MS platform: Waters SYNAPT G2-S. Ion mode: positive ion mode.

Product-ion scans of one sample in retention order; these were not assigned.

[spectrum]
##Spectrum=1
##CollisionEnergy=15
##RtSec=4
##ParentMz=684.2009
m/z|интенсивность
147.0659|185
207.0319|351
208.0352|75
221.0837|323
222.0845|102
266.9982|245
281.0519|197
324.9858|115
341.0178|999
342.0167|242
343.0176|81
355.0696|285
356.0704|106
357.0681|66
400.9859|116
429.0870|402
430.0837|94
684.2043|74

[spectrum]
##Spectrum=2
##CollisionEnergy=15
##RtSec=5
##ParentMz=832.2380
m/z|интенсивность
147.0665|112
207.0324|242
221.0844|520
266.9986|437
268.0028|137
281.0501|742
282.0518|158
283.0499|79
326.9651|104
341.0172|265
355.0687|999
356.0661|162
356.0747|145
357.0666|118
357.0775|81
400.9851|84
415.0349|141
832.2319|113

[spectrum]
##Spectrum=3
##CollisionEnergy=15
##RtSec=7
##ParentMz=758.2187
m/z|интенсивность
147.0667|216
207.0328|210
221.0837|326
267.0006|91
281.0513|999
282.0517|236
283.0475|140
326.9649|171
341.0175|426
342.0164|87
343.0110|86
355.0678|156
415.0377|216
416.0365|64
430.0859|76
503.0994|65
505.1033|63
758.2168|148

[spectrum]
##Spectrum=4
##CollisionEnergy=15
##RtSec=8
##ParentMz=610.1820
m/z|интенсивность
147.0652|231
149.0438|106
221.0850|574
222.0860|174
223.0821|79
265.0183|107
266.9984|897
267.9954|95
268.0031|99
281.0514|634
282.0522|155
326.9658|101
355.0696|999
356.0669|384
357.0694|299
400.9844|307
401.9786|109
610.1792|64

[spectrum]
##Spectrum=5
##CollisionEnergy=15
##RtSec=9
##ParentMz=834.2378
m/z|интенсивность
147.0665|268
207.0309|243
207.0356|179
221.0837|785
222.0841|236
266.9935|188
266.9992|474
281.0508|997
282.0520|294
283.0493|329
341.0189|501
343.0181|192
355.0691|953
356.0693|999
357.0693|532
358.0627|144
415.0373|137
834.2369|257

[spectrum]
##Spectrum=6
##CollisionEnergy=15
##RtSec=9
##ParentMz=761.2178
m/z|интенсивность
147.0668|447
207.0347|381
221.0844|487
222.0857|222
281.0527|999
282.0474|682
282.0540|495
283.0421|273
283.0498|642
284.0443|410
341.0092|272
341.0199|449
342.0240|230
343.0154|913
356.0672|303
417.0362|316
431.0872|301
505.1011|251

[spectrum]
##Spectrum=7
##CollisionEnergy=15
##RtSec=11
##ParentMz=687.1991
m/z|интенсивность
112.8959|292
207.0325|601
208.0343|482
221.0820|374
266.9995|839
268.9939|432
281.0460|320
282.0513|500
341.0204|828
342.0221|419
343.0096|645
343.0167|999
344.0137|633
357.0668|434
358.0692|316
390.8285|517
404.9790|328
658.2344|278

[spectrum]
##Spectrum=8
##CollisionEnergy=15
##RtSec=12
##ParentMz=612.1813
m/z|интенсивность
147.0667|442
221.0880|620
222.0843|340
223.0799|234
266.9996|999
267.9952|481
268.0036|232
268.9970|496
281.0494|666
282.0571|252
283.0484|288
355.0687|757
356.0690|496
357.0653|519
357.0755|276
358.0626|261
402.9817|230
612.1886|292

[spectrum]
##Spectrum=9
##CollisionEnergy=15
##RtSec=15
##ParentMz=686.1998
m/z|интенсивность
147.0654|336
207.0325|504
208.0317|224
209.0275|223
221.0824|600
266.9972|333
268.9946|228
341.0178|999
342.0164|951
343.0159|494
343.0235|201
344.0132|222
355.0700|288
356.0671|196
429.0858|214
430.0908|345
431.0852|362
686.2023|251

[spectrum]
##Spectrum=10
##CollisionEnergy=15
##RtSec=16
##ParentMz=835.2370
m/z|интенсивность
112.8957|174
147.0671|354
221.0836|637
222.0862|159
267.0006|311
268.9960|243
281.0512|543
282.0502|643
283.0446|543
284.0474|267
341.0146|288
343.0234|168
355.0691|999
356.0698|811
357.0627|433
357.0697|414
358.0636|374
565.5166|198

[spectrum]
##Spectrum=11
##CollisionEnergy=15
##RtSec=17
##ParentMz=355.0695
m/z|интенсивность
123.0351|182
157.0635|93
178.8888|84
178.9646|205
206.9747|66
222.9361|113
233.9874|86
250.9700|582
251.0339|77
251.9652|82
252.9642|135
266.9975|999
267.9993|297
268.9963|228
294.9385|75
324.9907|117
329.1888|77
355.0655|104

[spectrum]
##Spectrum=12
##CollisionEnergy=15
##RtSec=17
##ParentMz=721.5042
m/z|интенсивность
112.8956|903
114.8960|615
176.8719|573
208.2141|596
221.1211|577
298.8234|500
364.2458|596
404.1154|519
448.7977|538
450.3745|999
457.5572|615
477.3987|519
478.7767|941
533.8424|557
597.8882|557
600.4077|730
611.1101|538
721.5142|862
